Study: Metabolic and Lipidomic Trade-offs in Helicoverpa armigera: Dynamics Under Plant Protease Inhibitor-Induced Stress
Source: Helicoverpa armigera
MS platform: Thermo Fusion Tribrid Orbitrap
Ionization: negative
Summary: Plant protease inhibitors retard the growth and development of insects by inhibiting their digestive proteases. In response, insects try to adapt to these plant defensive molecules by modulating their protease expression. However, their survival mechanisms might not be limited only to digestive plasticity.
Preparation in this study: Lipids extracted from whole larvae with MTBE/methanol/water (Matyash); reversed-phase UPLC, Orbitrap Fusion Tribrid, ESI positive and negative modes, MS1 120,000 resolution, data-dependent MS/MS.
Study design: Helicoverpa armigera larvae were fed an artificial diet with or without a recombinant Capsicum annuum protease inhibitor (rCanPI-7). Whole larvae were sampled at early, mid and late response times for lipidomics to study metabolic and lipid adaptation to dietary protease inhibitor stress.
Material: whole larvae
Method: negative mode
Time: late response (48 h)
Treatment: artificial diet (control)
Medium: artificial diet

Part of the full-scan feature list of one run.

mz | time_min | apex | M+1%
878.6244 | 3.12 | 1.7e4 | 56
649.2245 | 3.12 | 1.6e4 | -
362.9410 | 3.12 | 1.5e4 | -
640.4521 | 3.12 | 1.4e4 | -
306.9191 | 3.12 | 1.4e4 | -
545.2766 | 3.12 | 1.3e4 | -
442.8941 | 3.12 | 1.3e4 | -
530.8666 | 3.12 | 1.3e4 | -
374.9065 | 3.12 | 1.3e4 | -
462.8793 | 3.12 | 1.1e4 | -
536.8843 | 3.12 | 1.1e4 | -
270.7791 | 3.12 | 1.1e4 | -
860.5780 | 3.12 | 1.1e4 | -
529.2810 | 3.12 | 1.0e4 | -
859.2035 | 3.12 | 1.0e4 | -
598.8546 | 3.12 | 1.0e4 | -
671.2153 | 3.12 | 9.9e3 | -
535.2396 | 3.12 | 9.8e3 | -
604.8717 | 3.12 | 9.7e3 | -
946.6116 | 3.12 | 9.6e3 | -
304.9139 | 3.12 | 9.4e3 | -
625.4698 | 3.15 | 8.0e4 | 47
587.2540 | 3.15 | 6.3e4 | 37
619.4218 | 3.15 | 4.9e4 | 40
444.3332 | 3.15 | 4.4e4 | 24
655.2415 | 3.15 | 3.3e4 | -
723.2290 | 3.15 | 2.3e4 | 33
362.7143 | 3.15 | 2.1e4 | -
610.3364 | 3.15 | 2.1e4 | 23
360.7147 | 3.15 | 1.8e4 | -
509.2375 | 3.15 | 1.8e4 | -
513.2493 | 3.15 | 1.8e4 | 35
717.2123 | 3.15 | 1.7e4 | 26
423.2517 | 3.15 | 1.6e4 | -
468.8965 | 3.15 | 1.5e4 | -
419.2683 | 3.15 | 1.5e4 | -
326.9034 | 3.15 | 1.4e4 | -
767.5909 | 3.15 | 1.3e4 | -
603.2277 | 3.15 | 1.2e4 | -
577.2250 | 3.15 | 1.2e4 | -
260.8737 | 3.15 | 1.2e4 | -
332.9219 | 3.15 | 1.1e4 | -
347.1716 | 3.18 | 7.6e4 | 11
445.2598 | 3.18 | 3.8e4 | 33
255.2330 | 3.18 | 2.3e4 | -
906.2837 | 3.18 | 2.3e4 | -
268.7791 | 3.18 | 1.4e4 | -
301.1661 | 3.18 | 1.0e4 | -
838.2965 | 3.21 | 4.2e4 | 48
771.3127 | 3.21 | 2.7e4 | -
900.2678 | 3.21 | 1.7e4 | -
904.6411 | 3.24 | 8.6e4 | 51
764.2932 | 3.24 | 4.5e4 | -
718.2966 | 3.24 | 3.2e4 | -
1129.6683 | 3.24 | 2.3e4 | 51
680.3268 | 3.24 | 2.2e4 | -
1041.6157 | 3.24 | 1.8e4 | -
1085.6796 | 3.24 | 1.7e4 | -
625.3102 | 3.24 | 1.7e4 | -
686.3076 | 3.24 | 1.3e4 | -
383.3081 | 3.24 | 1.2e4 | -
780.2648 | 3.24 | 1.1e4 | -
1109.6035 | 3.24 | 1.0e4 | -
380.2813 | 3.27 | 5.5e4 | 24
650.3090 | 3.27 | 5.0e4 | 43
570.3724 | 3.27 | 3.8e4 | 32
997.6285 | 3.27 | 3.2e4 | -
618.3203 | 3.27 | 2.6e4 | -
619.3213 | 3.27 | 2.4e4 | 33
339.2541 | 3.27 | 2.2e4 | -
1077.6684 | 3.27 | 1.9e4 | -
712.2778 | 3.27 | 1.7e4 | -
1171.6577 | 3.27 | 1.6e4 | -
540.3561 | 3.27 | 1.5e4 | -
567.3034 | 3.27 | 1.4e4 | -
563.3555 | 3.27 | 1.3e4 | -
506.3075 | 3.27 | 1.3e4 | -
714.2782 | 3.27 | 1.2e4 | -
479.3363 | 3.27 | 9.6e3 | -
610.3745 | 3.30 | 2.3e4 | 45
596.3591 | 3.30 | 1.6e4 | -
696.3057 | 3.33 | 9.1e4 | 34
478.3217 | 3.33 | 7.4e4 | 26
862.5947 | 3.33 | 3.9e4 | 43
475.2040 | 3.33 | 2.3e4 | -
615.3533 | 3.33 | 2.3e4 | -
478.3389 | 3.33 | 2.3e4 | -
481.4173 | 3.33 | 2.2e4 | -
478.2545 | 3.33 | 2.1e4 | -
574.3260 | 3.33 | 1.4e4 | -
681.3291 | 3.33 | 1.4e4 | -
608.3581 | 3.33 | 1.3e4 | -
1083.6058 | 3.33 | 1.0e4 | -
711.2706 | 3.33 | 1.0e4 | -
590.3225 | 3.36 | 7.4e4 | 38
931.5820 | 3.36 | 3.4e4 | 53
601.3392 | 3.36 | 2.1e4 | -
566.4655 | 3.36 | 1.0e4 | -
566.2599 | 3.36 | 1.0e4 | -
452.2982 | 3.36 | 1.0e4 | -
479.3160 | 3.39 | 3.9e4 | -
566.4280 | 3.39 | 1.8e4 | -
624.2244 | 3.39 | 9.4e3 | -
452.2949 | 3.39 | 9.3e3 | -
478.3335 | 3.42 | 2.9e4 | -
566.2862 | 3.42 | 1.4e4 | -
478.2468 | 3.42 | 1.1e4 | -
979.5795 | 3.45 | 6.5e4 | 50
1129.6018 | 3.45 | 1.4e4 | 63
442.2976 | 3.45 | 1.1e4 | -
281.2487 | 3.48 | 7.8e4 | 18
583.3372 | 3.48 | 2.4e4 | -
562.2584 | 3.48 | 2.1e4 | -
1057.6030 | 3.48 | 1.5e4 | -
578.2181 | 3.48 | 1.1e4 | -
623.4539 | 3.50 | 8.2e4 | 41
470.3500 | 3.50 | 6.5e4 | 30
428.2844 | 3.50 | 4.3e4 | 18
626.3029 | 3.50 | 1.6e4 | 41
548.3370 | 3.50 | 1.5e4 | 43
566.3000 | 3.50 | 1.3e4 | -
478.2576 | 3.50 | 1.2e4 | -
333.2208 | 3.50 | 1.1e4 | -
1197.5898 | 3.50 | 1.0e4 | 52
564.3340 | 3.53 | 6.4e4 | -
325.2753 | 3.53 | 6.2e4 | 25
472.3043 | 3.53 | 1.1e4 | -
660.2624 | 3.53 | 9.9e3 | -
888.6107 | 3.56 | 7.7e4 | 51
480.3063 | 3.56 | 6.6e4 | 34
545.2832 | 3.56 | 4.6e4 | -
910.5927 | 3.56 | 2.4e4 | 48
704.3283 | 3.56 | 2.3e4 | -
613.2695 | 3.56 | 1.9e4 | -
521.3352 | 3.56 | 1.8e4 | -
467.2657 | 3.56 | 1.4e4 | 28
819.6231 | 3.56 | 1.4e4 | 40
327.2546 | 3.56 | 1.1e4 | -
447.2822 | 3.56 | 9.5e3 | -
930.6572 | 3.59 | 8.5e4 | 61
445.2840 | 3.59 | 2.4e4 | -
998.6454 | 3.59 | 2.3e4 | -
1066.6322 | 3.59 | 1.6e4 | -
978.5798 | 3.59 | 1.3e4 | -
409.3285 | 3.59 | 1.2e4 | -
539.2661 | 3.59 | 1.2e4 | -
367.2471 | 3.59 | 1.0e4 | -
1125.5900 | 3.59 | 1.0e4 | 58
1135.6189 | 3.62 | 6.4e4 | -
608.2529 | 3.62 | 4.6e4 | -
1137.6257 | 3.62 | 1.5e4 | -
566.2930 | 3.62 | 1.4e4 | -
1048.5702 | 3.62 | 1.3e4 | 41
820.6086 | 3.62 | 1.2e4 | -
576.2721 | 3.62 | 1.1e4 | -
535.2625 | 3.62 | 1.0e4 | -
1058.6055 | 3.62 | 9.4e3 | 73
537.3290 | 3.65 | 5.0e4 | 25
342.2653 | 3.65 | 4.0e4 | 19
473.2838 | 3.65 | 2.5e4 | 38
962.5778 | 3.65 | 2.3e4 | 64
409.3204 | 3.65 | 1.9e4 | -
567.3738 | 3.68 | 2.2e4 | -
765.2960 | 3.68 | 1.5e4 | 39
694.2904 | 3.68 | 1.3e4 | -
669.4013 | 3.68 | 1.2e4 | -
616.2758 | 3.68 | 1.1e4 | -
563.2738 | 3.68 | 1.1e4 | -
1136.6222 | 3.71 | 3.8e4 | -
504.3100 | 3.71 | 3.2e4 | 29
1047.5667 | 3.71 | 2.3e4 | -
459.2966 | 3.71 | 2.1e4 | 35
625.3361 | 3.71 | 1.8e4 | -
609.2563 | 3.71 | 1.3e4 | -
624.3060 | 3.74 | 4.9e4 | -
832.2805 | 3.74 | 3.1e4 | -
538.2504 | 3.74 | 1.3e4 | -
437.3390 | 3.74 | 1.2e4 | -
1115.5545 | 3.74 | 1.2e4 | -
409.2892 | 3.74 | 1.1e4 | -
692.2931 | 3.77 | 3.6e4 | 33
676.2401 | 3.77 | 3.5e4 | 30
374.2914 | 3.77 | 2.4e4 | -
900.2675 | 3.77 | 2.4e4 | -
630.2435 | 3.77 | 2.2e4 | -
714.4721 | 3.77 | 2.0e4 | -
660.3512 | 3.77 | 1.5e4 | -
786.2839 | 3.77 | 1.5e4 | -
364.2625 | 3.77 | 1.3e4 | -
808.5665 | 3.80 | 1.2e4 | 70
717.4225 | 3.83 | 5.8e4 | 44
599.3206 | 3.83 | 5.3e4 | 32
536.2532 | 3.83 | 4.2e4 | 27
707.3937 | 3.83 | 3.3e4 | 47
671.4172 | 3.83 | 2.3e4 | 47
760.2810 | 3.83 | 2.2e4 | -
426.1719 | 3.83 | 1.5e4 | -
698.2308 | 3.83 | 1.5e4 | -
504.4062 | 3.83 | 1.2e4 | -
417.2858 | 3.83 | 1.1e4 | -
